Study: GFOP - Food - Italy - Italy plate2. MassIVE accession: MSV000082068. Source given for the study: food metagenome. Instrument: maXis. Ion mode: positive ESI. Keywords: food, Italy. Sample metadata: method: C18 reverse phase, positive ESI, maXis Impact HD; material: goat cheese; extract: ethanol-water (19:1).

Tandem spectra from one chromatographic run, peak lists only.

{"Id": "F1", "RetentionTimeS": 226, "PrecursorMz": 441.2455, "msms": {"70.0660": 399, "86.0969": 614, "136.0749": 1000, "157.1327": 782, "229.1536": 346, "233.1272": 800, "235.1432": 450, "261.1211": 359, "321.1533": 496, "437.2484": 656}}

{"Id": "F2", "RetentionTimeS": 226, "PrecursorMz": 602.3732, "msms": {"70.0663": 63, "129.1020": 66, "147.0755": 295, "169.1328": 129, "226.1538": 125, "227.1014": 76, "244.1277": 1000, "245.1309": 119, "354.2132": 67, "552.3472": 91}}

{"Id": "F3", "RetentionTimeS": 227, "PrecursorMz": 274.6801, "msms": {"86.0967": 1000, "112.0865": 439, "115.0867": 272, "120.0805": 380, "158.0914": 256, "175.1179": 908, "185.1015": 256, "194.1162": 181, "253.1640": 609, "263.1374": 187}}

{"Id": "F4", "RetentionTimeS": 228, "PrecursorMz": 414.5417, "msms": {"84.0451": 311, "86.0967": 327, "110.0710": 1000, "129.1014": 714, "136.0383": 220, "176.1172": 205, "181.0595": 359, "217.0808": 404, "226.1174": 219, "263.1376": 830}}

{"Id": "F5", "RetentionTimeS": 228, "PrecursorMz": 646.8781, "msms": {"130.0487": 36, "147.0755": 209, "173.1274": 105, "201.1224": 74, "226.1537": 126, "227.1008": 67, "244.1279": 1000, "245.1308": 129, "438.3058": 46, "634.4239": 78}}

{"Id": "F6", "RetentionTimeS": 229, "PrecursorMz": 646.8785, "msms": {"129.1014": 39, "147.0759": 238, "173.1278": 119, "201.1228": 90, "226.1541": 163, "227.1014": 65, "244.1278": 1000, "245.1313": 111, "438.3060": 49, "634.4237": 67}}

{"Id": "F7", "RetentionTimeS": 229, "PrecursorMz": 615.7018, "msms": {"129.1014": 431, "173.1279": 958, "201.1227": 400, "226.1162": 451, "226.1530": 611, "244.1274": 1000, "354.2116": 474, "398.2367": 301, "453.2800": 678, "552.3477": 706}}

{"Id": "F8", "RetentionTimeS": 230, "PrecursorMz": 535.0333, "msms": {"86.0972": 344, "110.0703": 545, "129.1018": 331, "136.0757": 584, "212.1021": 547, "227.1006": 357, "231.1233": 1000, "244.1284": 530, "266.1587": 464, "341.1454": 366}}

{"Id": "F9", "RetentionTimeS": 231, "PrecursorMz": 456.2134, "msms": {"70.0662": 168, "129.1005": 1000, "167.0795": 940, "185.0889": 738, "217.1303": 449, "226.1513": 707, "233.0917": 418, "245.1250": 159, "310.1718": 461, "407.2241": 469}}

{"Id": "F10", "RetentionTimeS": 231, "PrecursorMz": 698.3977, "msms": {"183.1464": 133, "211.1410": 146, "226.1152": 285, "339.1978": 146, "355.1564": 431, "454.2226": 292, "468.2387": 453, "567.3057": 345, "585.3141": 341, "698.3970": 1000}}

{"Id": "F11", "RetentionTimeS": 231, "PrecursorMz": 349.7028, "msms": {"86.0962": 403, "101.0690": 150, "115.0847": 352, "183.1464": 260, "198.1211": 400, "211.1403": 275, "226.1160": 1000, "258.1049": 163, "321.1879": 152, "339.1979": 175}}

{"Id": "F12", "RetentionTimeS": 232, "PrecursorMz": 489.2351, "msms": {"101.0683": 167, "120.0778": 492, "166.0819": 625, "183.1454": 184, "255.1006": 230, "272.1283": 710, "315.1684": 456, "375.1706": 368, "403.1648": 1000, "404.1644": 233}}

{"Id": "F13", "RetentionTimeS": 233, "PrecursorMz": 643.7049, "msms": {"86.0952": 323, "173.1238": 327, "201.1188": 397, "226.1122": 319, "226.1488": 351, "244.1223": 1000, "354.2045": 427, "384.2154": 440, "425.2390": 446, "524.3038": 780}}

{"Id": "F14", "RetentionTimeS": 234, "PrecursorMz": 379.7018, "msms": {"70.0653": 494, "72.0808": 291, "120.0789": 625, "141.0998": 492, "169.0942": 451, "171.1464": 986, "199.1405": 880, "217.1297": 600, "245.1099": 1000, "270.1760": 201}}

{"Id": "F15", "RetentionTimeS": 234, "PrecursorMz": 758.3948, "msms": {"199.1409": 112, "217.1301": 145, "245.1096": 1000, "246.1129": 118, "392.1750": 91, "489.2257": 375, "490.2288": 109, "514.2938": 86, "560.2615": 143, "758.3943": 141}}

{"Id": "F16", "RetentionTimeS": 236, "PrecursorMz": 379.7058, "msms": {"70.0657": 529, "72.0817": 301, "120.0802": 730, "141.1007": 368, "169.0972": 452, "171.1488": 1000, "199.1416": 605, "217.1324": 630, "245.1118": 709, "270.1800": 215}}

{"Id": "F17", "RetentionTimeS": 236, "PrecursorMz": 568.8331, "msms": {"141.1015": 338, "169.0976": 278, "186.1233": 1000, "198.1217": 201, "226.1179": 609, "244.1640": 504, "339.1994": 378, "462.2788": 380, "462.7797": 206, "468.2416": 539}}

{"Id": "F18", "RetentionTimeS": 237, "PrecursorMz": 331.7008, "msms": {"86.0971": 570, "120.0801": 394, "141.1017": 630, "155.1161": 393, "166.0855": 402, "175.1184": 555, "253.1649": 629, "288.2013": 1000, "305.1596": 673, "322.1859": 931}}

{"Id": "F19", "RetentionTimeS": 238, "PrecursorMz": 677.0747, "msms": {"129.1011": 207, "185.1641": 527, "201.1230": 213, "213.1585": 470, "226.1177": 243, "226.1544": 410, "244.1277": 1000, "354.2095": 363, "425.2491": 411, "524.3174": 456}}

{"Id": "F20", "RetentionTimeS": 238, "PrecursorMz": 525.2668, "msms": {"70.0660": 79, "136.0749": 344, "137.0787": 38, "235.1422": 133, "263.1375": 1000, "264.1405": 191, "426.1977": 30}}

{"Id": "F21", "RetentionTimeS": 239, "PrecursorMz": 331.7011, "msms": {"86.0972": 720, "113.1075": 432, "120.0803": 942, "141.1021": 679, "155.1174": 446, "175.1180": 605, "253.1653": 616, "288.2021": 1000, "305.1577": 603, "322.1848": 964}}

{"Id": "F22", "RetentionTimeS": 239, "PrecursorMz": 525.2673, "msms": {"70.0658": 77, "136.0751": 370, "137.0777": 33, "166.0840": 33, "235.1427": 154, "263.1374": 1000, "264.1403": 149}}

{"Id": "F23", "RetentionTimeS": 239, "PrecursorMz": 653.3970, "msms": {"147.0749": 337, "201.1228": 292, "226.1167": 515, "226.1530": 395, "244.1272": 1000, "354.2114": 430, "398.2381": 355, "453.2787": 611, "552.3475": 583, "553.3478": 315}}

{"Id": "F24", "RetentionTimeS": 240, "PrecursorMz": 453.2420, "msms": {"86.0966": 401, "102.0550": 471, "157.0589": 542, "175.1190": 484, "199.0693": 429, "200.1386": 560, "216.0962": 886, "305.1607": 455, "322.1852": 1000, "435.2685": 688}}

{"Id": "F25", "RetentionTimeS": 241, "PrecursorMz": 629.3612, "msms": {"169.0962": 338, "171.1481": 252, "199.1431": 415, "217.1324": 854, "245.1264": 1000, "263.1377": 328, "270.1793": 184, "316.1637": 272, "360.1889": 736, "431.2262": 305}}

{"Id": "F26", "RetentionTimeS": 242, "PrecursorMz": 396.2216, "msms": {"84.0448": 675, "86.0967": 556, "175.1180": 546, "181.0596": 499, "183.1118": 557, "253.1640": 537, "288.2008": 738, "294.1425": 535, "305.1586": 727, "322.1849": 1000}}

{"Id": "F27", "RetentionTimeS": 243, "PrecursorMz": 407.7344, "msms": {"86.0966": 1000, "132.1004": 323, "183.1124": 312, "185.1633": 753, "213.1577": 545, "216.0966": 400, "226.0795": 357, "228.1335": 384, "244.0906": 564, "327.2005": 266}}

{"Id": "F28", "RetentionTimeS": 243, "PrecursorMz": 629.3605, "msms": {"169.0957": 354, "171.1480": 304, "199.1423": 392, "217.1319": 910, "245.1269": 1000, "263.1368": 319, "316.1629": 231, "360.1888": 774, "361.1888": 169, "431.2249": 304}}

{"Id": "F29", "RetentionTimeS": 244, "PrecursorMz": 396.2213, "msms": {"84.0456": 917, "86.0965": 634, "120.0799": 652, "175.1183": 777, "181.0581": 619, "183.1116": 724, "253.1656": 541, "288.2032": 589, "305.1599": 886, "322.1855": 1000}}

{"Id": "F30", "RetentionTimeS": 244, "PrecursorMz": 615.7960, "msms": {"130.0647": 145, "136.0748": 1000, "159.0908": 459, "181.0962": 323, "182.0807": 156, "226.1170": 453, "292.1274": 472, "293.1127": 144, "390.1617": 219, "407.1895": 507}}

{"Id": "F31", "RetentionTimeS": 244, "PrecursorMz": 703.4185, "msms": {"86.0961": 66, "129.1030": 59, "147.0748": 129, "201.1215": 151, "226.1528": 109, "244.1273": 1000, "245.1309": 122, "541.2791": 65, "634.4196": 71, "644.0145": 62}}

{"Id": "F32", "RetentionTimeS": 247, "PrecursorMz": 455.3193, "msms": {"70.0656": 104, "86.0967": 150, "183.1480": 36, "199.1793": 107, "229.1528": 1000, "230.1558": 118}}

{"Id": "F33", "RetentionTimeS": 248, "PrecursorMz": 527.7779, "msms": {"70.0660": 126, "200.1398": 147, "217.1317": 103, "245.1111": 1000, "259.1532": 167, "276.1317": 108, "375.2480": 95, "403.2405": 115, "474.3140": 145, "502.3129": 153}}

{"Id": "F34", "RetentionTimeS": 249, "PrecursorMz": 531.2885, "msms": {"70.0656": 146, "217.1311": 114, "245.1116": 1000, "246.1141": 135, "259.1523": 208, "287.1473": 85, "375.2454": 86, "403.2411": 82, "474.3147": 135, "502.3102": 144}}

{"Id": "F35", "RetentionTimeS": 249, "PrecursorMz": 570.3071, "msms": {"86.0960": 226, "129.1017": 1000, "136.0736": 220, "226.1526": 178, "233.1262": 354, "256.1416": 180, "261.1201": 328, "405.7259": 219, "512.2755": 174, "550.3271": 219}}

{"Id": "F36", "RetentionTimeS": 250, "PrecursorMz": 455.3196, "msms": {"110.0712": 358, "130.0488": 760, "147.0755": 694, "178.1328": 308, "183.1474": 655, "211.1439": 681, "223.1536": 682, "229.1531": 269, "251.1485": 1000, "308.1945": 218}}

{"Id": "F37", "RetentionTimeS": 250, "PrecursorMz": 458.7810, "msms": {"110.0708": 652, "130.0490": 996, "147.0753": 904, "178.1327": 285, "183.1477": 713, "211.1424": 880, "223.1537": 978, "251.1478": 1000, "308.1934": 219, "421.2770": 186}}

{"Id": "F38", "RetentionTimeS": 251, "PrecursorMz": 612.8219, "msms": {"86.0965": 292, "199.1061": 299, "201.1238": 291, "212.1010": 422, "227.1006": 1000, "244.0906": 304, "326.1680": 758, "341.1430": 458, "455.1841": 447, "526.2825": 263}}

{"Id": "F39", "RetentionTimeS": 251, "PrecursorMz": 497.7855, "msms": {"86.0960": 349, "136.0744": 762, "157.1320": 1000, "233.1266": 905, "235.1430": 324, "239.1487": 298, "261.1211": 458, "405.7258": 582, "406.2266": 322, "434.2355": 273}}

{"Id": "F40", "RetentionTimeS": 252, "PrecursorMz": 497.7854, "msms": {"70.0657": 312, "86.0966": 535, "136.0746": 868, "157.1327": 1000, "233.1266": 938, "235.1425": 449, "239.1488": 313, "261.1209": 493, "405.7263": 512, "434.2365": 214}}

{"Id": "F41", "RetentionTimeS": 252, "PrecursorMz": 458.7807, "msms": {"110.0707": 677, "130.0485": 736, "147.0754": 682, "178.1327": 225, "183.1476": 585, "211.1427": 628, "223.1539": 1000, "251.1478": 743, "308.1948": 183, "421.2775": 175}}

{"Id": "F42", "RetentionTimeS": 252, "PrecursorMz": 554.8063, "msms": {"136.0745": 511, "141.0647": 269, "158.0911": 1000, "186.0861": 830, "230.1118": 980, "233.1264": 463, "235.1423": 245, "245.1256": 207, "261.1209": 348, "299.1692": 244}}

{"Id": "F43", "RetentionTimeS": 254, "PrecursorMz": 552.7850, "msms": {"70.0659": 164, "136.0748": 370, "183.1483": 131, "213.0854": 174, "217.1324": 232, "230.1118": 1000, "235.1418": 209, "245.1273": 173, "346.1712": 131, "403.1946": 140}}

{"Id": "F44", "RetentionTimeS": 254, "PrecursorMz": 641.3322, "msms": {"143.1178": 853, "171.1114": 561, "212.1006": 450, "227.1004": 1000, "314.1316": 483, "326.1679": 541, "341.1432": 700, "455.1841": 611, "568.2709": 330, "583.3033": 432}}

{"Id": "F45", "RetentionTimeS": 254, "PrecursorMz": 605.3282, "msms": {"129.0672": 115, "136.0732": 170, "188.1013": 109, "199.0686": 101, "216.0966": 1000, "217.0944": 155, "233.1276": 163, "235.1423": 112, "261.1216": 186, "287.1312": 869}}

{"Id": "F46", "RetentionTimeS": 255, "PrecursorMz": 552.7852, "msms": {"136.0747": 416, "183.1487": 124, "213.0851": 188, "217.1317": 257, "230.1120": 1000, "231.1145": 145, "235.1416": 179, "245.1256": 163, "346.1740": 133, "403.1942": 155}}

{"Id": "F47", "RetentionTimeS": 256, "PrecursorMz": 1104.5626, "msms": {"230.1115": 447, "440.2464": 135, "497.2676": 209, "598.3135": 214, "613.3295": 284, "842.4318": 431, "843.4348": 224, "875.4576": 364, "876.4623": 170, "1104.5627": 1000}}

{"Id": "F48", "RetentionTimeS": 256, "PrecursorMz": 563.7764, "msms": {"70.0651": 130, "84.0804": 133, "129.1014": 449, "136.0750": 1000, "217.1311": 171, "230.1134": 280, "235.1433": 448, "263.1367": 135, "432.7110": 381, "433.2127": 198}}

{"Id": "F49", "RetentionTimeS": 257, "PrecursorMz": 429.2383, "msms": {"70.0657": 410, "141.1017": 460, "169.0961": 579, "171.1470": 1000, "199.1058": 523, "199.1423": 733, "217.1325": 923, "227.1008": 580, "229.1140": 425, "245.1251": 515}}

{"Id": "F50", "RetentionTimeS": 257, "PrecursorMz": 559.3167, "msms": {"86.0967": 384, "185.1634": 1000, "213.1581": 298, "216.0965": 139, "228.1324": 192, "244.0910": 415, "322.1841": 224, "358.1323": 258, "435.2673": 228, "548.3513": 160}}

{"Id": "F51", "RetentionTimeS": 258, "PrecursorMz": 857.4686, "msms": {"217.1318": 99, "227.1008": 142, "245.1265": 115, "344.1788": 1000, "345.1808": 192, "514.2980": 134, "588.2976": 612, "589.3004": 219, "659.3334": 167, "857.4683": 320}}

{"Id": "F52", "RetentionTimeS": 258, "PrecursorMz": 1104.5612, "msms": {"230.1113": 541, "440.2461": 161, "497.2662": 238, "598.3142": 245, "613.3299": 305, "842.4334": 492, "843.4357": 236, "875.4585": 358, "876.4609": 165, "1104.5607": 1000}}

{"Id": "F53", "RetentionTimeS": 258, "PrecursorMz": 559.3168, "msms": {"86.0965": 575, "185.1635": 1000, "200.1373": 197, "213.1580": 336, "216.0970": 270, "228.1321": 273, "244.0906": 602, "322.1837": 284, "358.1320": 351, "435.2662": 279}}

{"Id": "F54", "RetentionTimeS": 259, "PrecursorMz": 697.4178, "msms": {"225.0959": 148, "229.1530": 318, "243.1066": 827, "311.1694": 201, "328.1954": 134, "338.1791": 221, "339.1642": 210, "356.1900": 1000, "357.1928": 196, "469.2715": 359}}

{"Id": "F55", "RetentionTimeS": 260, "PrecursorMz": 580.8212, "msms": {"120.0801": 181, "169.0959": 220, "171.1476": 1000, "199.1426": 789, "217.1312": 573, "227.1008": 382, "245.1273": 242, "324.1773": 223, "326.1680": 242, "446.2357": 191}}

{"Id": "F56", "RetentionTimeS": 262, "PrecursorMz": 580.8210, "msms": {"169.0955": 229, "171.1474": 1000, "175.1179": 281, "199.1423": 905, "217.1320": 567, "227.1009": 421, "245.1266": 329, "324.1775": 269, "326.1670": 273, "446.2337": 239}}

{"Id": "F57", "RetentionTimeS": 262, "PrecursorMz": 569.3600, "msms": {"155.1163": 76, "183.1122": 58, "200.1380": 1000, "201.1401": 118, "228.1322": 518, "229.1522": 716, "230.1552": 101, "341.2153": 105, "342.2314": 64, "473.2720": 56}}

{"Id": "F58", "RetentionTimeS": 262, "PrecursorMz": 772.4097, "msms": {"131.1167": 239, "136.0740": 156, "225.1214": 180, "233.1259": 253, "242.1476": 1000, "261.1203": 211, "389.1777": 207, "405.2095": 180, "446.1975": 144, "464.7494": 185}}

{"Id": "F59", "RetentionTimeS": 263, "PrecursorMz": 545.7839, "msms": {"101.0707": 125, "120.0798": 1000, "121.0833": 109, "191.1163": 147, "272.1331": 218, "279.1678": 190, "293.1590": 164, "371.1866": 142, "403.1720": 600, "404.1762": 118}}

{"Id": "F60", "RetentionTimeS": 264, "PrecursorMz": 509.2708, "msms": {"155.1175": 603, "159.1118": 261, "203.1194": 1000, "226.1171": 256, "231.1149": 429, "295.1381": 298, "313.1459": 251, "323.1692": 400, "392.1890": 529, "410.1990": 371}}

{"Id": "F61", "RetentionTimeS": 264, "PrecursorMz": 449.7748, "msms": {"70.0655": 340, "86.0960": 308, "155.0801": 244, "183.1487": 380, "239.1467": 1000, "256.1740": 264, "265.1639": 936, "296.1698": 302, "313.1967": 537, "327.6871": 247}}

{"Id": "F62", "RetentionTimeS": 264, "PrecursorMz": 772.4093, "msms": {"86.0961": 403, "131.1190": 262, "227.1012": 304, "242.1422": 291, "261.1232": 242, "311.1740": 343, "339.1649": 608, "626.3536": 1000, "627.3561": 286, "772.4124": 273}}

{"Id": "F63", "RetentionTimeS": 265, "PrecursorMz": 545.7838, "msms": {"101.0708": 178, "120.0800": 1000, "191.1160": 130, "263.1367": 193, "272.1325": 232, "279.1686": 152, "293.1590": 105, "315.1742": 112, "360.1884": 158, "403.1720": 505}}

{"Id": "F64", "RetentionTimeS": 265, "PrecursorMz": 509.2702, "msms": {"120.0798": 449, "155.1175": 690, "159.1114": 283, "203.1189": 1000, "226.1167": 302, "231.1134": 500, "295.1370": 340, "323.1707": 379, "392.1919": 509, "410.1998": 309}}

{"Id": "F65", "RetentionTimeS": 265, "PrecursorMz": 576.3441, "msms": {"72.0812": 140, "86.0962": 104, "127.0848": 84, "155.0788": 112, "185.1628": 571, "213.1575": 186, "229.1531": 1000, "230.1542": 138, "342.1996": 80, "410.2488": 71}}

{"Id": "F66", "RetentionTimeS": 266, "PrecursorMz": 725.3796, "msms": {"136.0747": 100, "173.1269": 166, "201.1218": 611, "202.1243": 59, "263.1365": 1000, "264.1398": 170, "300.1888": 592, "301.1922": 94, "426.1988": 242, "463.2503": 90}}

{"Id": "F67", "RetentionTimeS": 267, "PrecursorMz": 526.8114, "msms": {"70.0648": 271, "127.0844": 329, "155.0798": 441, "183.1478": 577, "342.2010": 1000, "356.1954": 285, "390.7263": 501, "404.7224": 531, "405.2266": 608, "467.2684": 285}}

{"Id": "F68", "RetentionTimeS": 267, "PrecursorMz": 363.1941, "msms": {"70.0662": 82, "86.0964": 88, "119.0487": 66, "120.0795": 250, "136.0750": 281, "173.1266": 1000, "174.1294": 89, "201.1215": 452, "263.1364": 134, "300.1863": 69}}

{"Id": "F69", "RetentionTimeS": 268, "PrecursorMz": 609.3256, "msms": {"136.0748": 146, "185.1628": 148, "213.0858": 116, "213.1571": 131, "217.1317": 119, "230.1113": 1000, "231.1142": 108, "245.1263": 114, "346.1733": 81, "585.3323": 103}}

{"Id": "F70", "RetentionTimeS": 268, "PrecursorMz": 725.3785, "msms": {"136.0741": 90, "173.1266": 165, "201.1214": 604, "202.1239": 66, "263.1369": 1000, "264.1382": 123, "300.1890": 519, "301.1924": 73, "426.1988": 180, "463.2525": 113}}

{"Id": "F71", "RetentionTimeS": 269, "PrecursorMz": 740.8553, "msms": {"70.0660": 107, "185.0883": 128, "217.1301": 186, "226.1537": 356, "233.0934": 262, "245.1278": 143, "261.0884": 118, "263.1361": 1000, "264.1414": 162, "714.3733": 137}}

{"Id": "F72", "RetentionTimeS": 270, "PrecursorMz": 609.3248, "msms": {"70.0657": 137, "136.0744": 254, "185.1632": 198, "213.0838": 142, "213.1585": 168, "217.1307": 187, "230.1116": 1000, "245.1244": 153, "346.1730": 123, "403.1952": 152}}

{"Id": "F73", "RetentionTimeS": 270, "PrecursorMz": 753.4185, "msms": {"169.1320": 1000, "197.1272": 483, "229.1528": 994, "230.1115": 616, "258.1057": 683, "624.8702": 785, "625.3700": 565, "744.4124": 447, "744.9164": 346, "753.4182": 384}}

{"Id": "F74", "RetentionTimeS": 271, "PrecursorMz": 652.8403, "msms": {"173.1262": 190, "201.1211": 344, "213.0838": 119, "230.1111": 1000, "231.1131": 104, "245.1254": 88, "300.1892": 213, "403.1933": 93, "585.3330": 95, "613.3253": 92}}

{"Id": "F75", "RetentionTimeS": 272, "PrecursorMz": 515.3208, "msms": {"130.0485": 769, "147.0746": 821, "166.0597": 240, "183.1478": 388, "211.1400": 534, "246.1446": 235, "251.1473": 903, "364.2305": 1000, "376.1952": 308, "421.2747": 165}}

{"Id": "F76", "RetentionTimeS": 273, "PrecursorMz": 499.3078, "msms": {"86.0966": 823, "183.1479": 485, "231.1676": 566, "239.1459": 739, "240.1547": 412, "256.1729": 418, "265.1623": 1000, "296.1653": 360, "313.6895": 470, "327.6867": 396}}

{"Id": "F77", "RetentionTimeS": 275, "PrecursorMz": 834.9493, "msms": {"136.0741": 699, "169.1317": 220, "181.0955": 477, "197.1259": 189, "229.1523": 595, "275.0988": 197, "292.1263": 1000, "421.1671": 555, "624.8687": 221, "834.9503": 453}}

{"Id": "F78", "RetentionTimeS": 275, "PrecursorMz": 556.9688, "msms": {"70.0664": 169, "129.1052": 146, "136.0746": 875, "137.0774": 142, "169.1313": 291, "181.0953": 482, "197.1267": 172, "229.1522": 1000, "292.1268": 459, "421.1680": 183}}

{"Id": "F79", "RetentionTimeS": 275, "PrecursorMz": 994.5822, "msms": {"340.1576": 397, "453.2415": 615, "566.3231": 639, "635.3428": 310, "653.3541": 695, "748.4255": 375, "766.4365": 1000, "767.4400": 401, "794.4678": 404, "994.5815": 909}}

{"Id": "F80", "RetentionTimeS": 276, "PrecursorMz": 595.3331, "msms": {"110.0700": 318, "159.0905": 306, "188.0685": 1000, "205.0951": 655, "211.1422": 636, "223.1527": 624, "251.1480": 807, "292.1267": 610, "421.2769": 321, "461.2826": 745}}

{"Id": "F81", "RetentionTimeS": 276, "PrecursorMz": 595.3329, "msms": {"110.0702": 286, "159.0900": 269, "183.1471": 368, "188.0686": 1000, "205.0951": 581, "211.1415": 649, "223.1528": 717, "251.1469": 780, "292.1257": 469, "461.2815": 674}}

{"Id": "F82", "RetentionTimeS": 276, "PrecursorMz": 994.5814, "msms": {"340.1582": 410, "453.2407": 610, "566.3222": 654, "635.3435": 308, "653.3538": 714, "748.4255": 378, "766.4366": 1000, "767.4380": 441, "794.4666": 375, "994.5806": 848}}

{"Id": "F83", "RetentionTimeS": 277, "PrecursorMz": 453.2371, "msms": {"120.0796": 1000, "143.1160": 153, "166.0844": 477, "199.1056": 375, "217.1312": 766, "218.1337": 120, "227.0997": 729, "245.1254": 524, "268.1616": 127, "326.1678": 219}}

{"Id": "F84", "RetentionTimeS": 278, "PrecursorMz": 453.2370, "msms": {"70.0657": 161, "72.0815": 132, "120.0796": 1000, "143.1154": 166, "166.0846": 420, "199.1056": 355, "217.1313": 699, "227.0999": 647, "245.1256": 443, "326.1682": 165}}

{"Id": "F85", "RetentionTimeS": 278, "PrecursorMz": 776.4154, "msms": {"230.1104": 188, "245.1104": 1000, "246.1143": 132, "296.1934": 209, "331.1577": 158, "455.2596": 159, "583.3181": 327, "584.3183": 126, "707.3998": 93, "725.4109": 217}}

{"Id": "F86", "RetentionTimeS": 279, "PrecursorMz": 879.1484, "msms": {"169.1328": 178, "197.1266": 343, "226.1525": 205, "230.1109": 1000, "296.1942": 544, "331.1565": 626, "395.2608": 288, "583.3177": 292, "701.4099": 270, "725.4092": 216}}

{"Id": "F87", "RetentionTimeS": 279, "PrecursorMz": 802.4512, "msms": {"119.0805": 208, "169.1323": 176, "197.1261": 399, "226.1522": 299, "230.1111": 1000, "296.1940": 564, "331.1573": 493, "395.2603": 237, "471.3234": 535, "583.3176": 316}}

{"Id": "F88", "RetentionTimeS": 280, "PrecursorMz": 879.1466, "msms": {"197.1262": 386, "226.1527": 223, "230.1113": 1000, "296.1939": 583, "331.1573": 633, "395.2618": 275, "397.2421": 234, "583.3190": 294, "701.4105": 299, "725.4109": 231}}

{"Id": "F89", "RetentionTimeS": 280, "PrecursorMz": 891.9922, "msms": {"101.0699": 370, "136.0745": 383, "229.1519": 1000, "249.1579": 734, "258.1057": 899, "277.1519": 503, "405.2085": 894, "534.2502": 691, "624.8699": 358, "891.9911": 960}}

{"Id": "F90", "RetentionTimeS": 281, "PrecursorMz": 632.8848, "msms": {"86.0964": 242, "155.0805": 176, "183.1466": 638, "185.1629": 1000, "211.1426": 376, "213.1584": 402, "342.2348": 505, "404.7218": 382, "461.2627": 178, "510.7975": 259}}

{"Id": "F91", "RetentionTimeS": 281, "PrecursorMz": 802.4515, "msms": {"119.0804": 202, "169.1312": 247, "197.1249": 433, "226.1514": 421, "230.1107": 1000, "296.1931": 550, "331.1575": 561, "455.2603": 227, "471.3235": 516, "583.3189": 264}}

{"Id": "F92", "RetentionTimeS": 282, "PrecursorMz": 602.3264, "msms": {"86.0962": 313, "101.0702": 270, "120.0800": 1000, "233.1622": 272, "245.1830": 375, "293.1583": 312, "371.1850": 500, "403.1716": 703, "406.7008": 326, "585.3151": 277}}

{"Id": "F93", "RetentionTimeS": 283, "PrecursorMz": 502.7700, "msms": {"120.0793": 918, "166.0839": 700, "171.1471": 561, "199.1058": 397, "199.1417": 560, "217.1305": 714, "227.1001": 1000, "245.1253": 650, "326.1670": 337, "471.2176": 320}}

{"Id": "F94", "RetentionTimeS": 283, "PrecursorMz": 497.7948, "msms": {"120.0795": 1000, "166.0847": 424, "169.0952": 312, "171.1473": 545, "199.1058": 482, "199.1421": 471, "217.1309": 785, "227.1001": 821, "245.1250": 540, "326.1687": 300}}

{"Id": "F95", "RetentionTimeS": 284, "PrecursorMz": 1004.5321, "msms": {"227.1000": 213, "326.1674": 294, "491.2443": 1000, "492.2473": 273, "570.2852": 198, "735.3618": 947, "736.3650": 424, "806.3981": 291, "839.4556": 199, "1004.5325": 859}}

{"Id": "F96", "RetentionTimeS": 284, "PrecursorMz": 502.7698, "msms": {"120.0796": 1000, "166.0844": 534, "169.0950": 293, "171.1471": 540, "199.1053": 410, "199.1416": 462, "217.1308": 740, "227.0998": 780, "245.1254": 550, "326.1674": 250}}

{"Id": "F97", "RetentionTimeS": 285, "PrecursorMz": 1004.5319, "msms": {"227.0999": 229, "326.1670": 307, "491.2437": 1000, "492.2467": 271, "570.2848": 193, "735.3611": 886, "736.3644": 388, "806.3972": 271, "839.4547": 182, "1004.5315": 662}}

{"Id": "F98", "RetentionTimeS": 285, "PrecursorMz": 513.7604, "msms": {"72.0809": 179, "120.0794": 284, "171.1470": 1000, "199.1422": 512, "217.1314": 178, "227.0984": 153, "326.1682": 129, "375.6765": 123, "379.1739": 121, "511.2092": 199}}

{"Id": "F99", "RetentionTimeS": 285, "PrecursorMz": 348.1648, "msms": {"72.0813": 164, "120.0807": 387, "166.0862": 83, "221.0897": 84, "228.0986": 121, "262.1166": 86, "285.1260": 130, "319.0972": 80, "326.1413": 1000, "341.1439": 77}}

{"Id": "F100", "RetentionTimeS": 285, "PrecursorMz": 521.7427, "msms": {"311.1499": 128, "334.1570": 271, "334.6567": 155, "375.6735": 1000, "376.1723": 383, "376.6763": 145, "389.6710": 355, "398.6787": 176, "448.2087": 159, "521.7433": 305}}
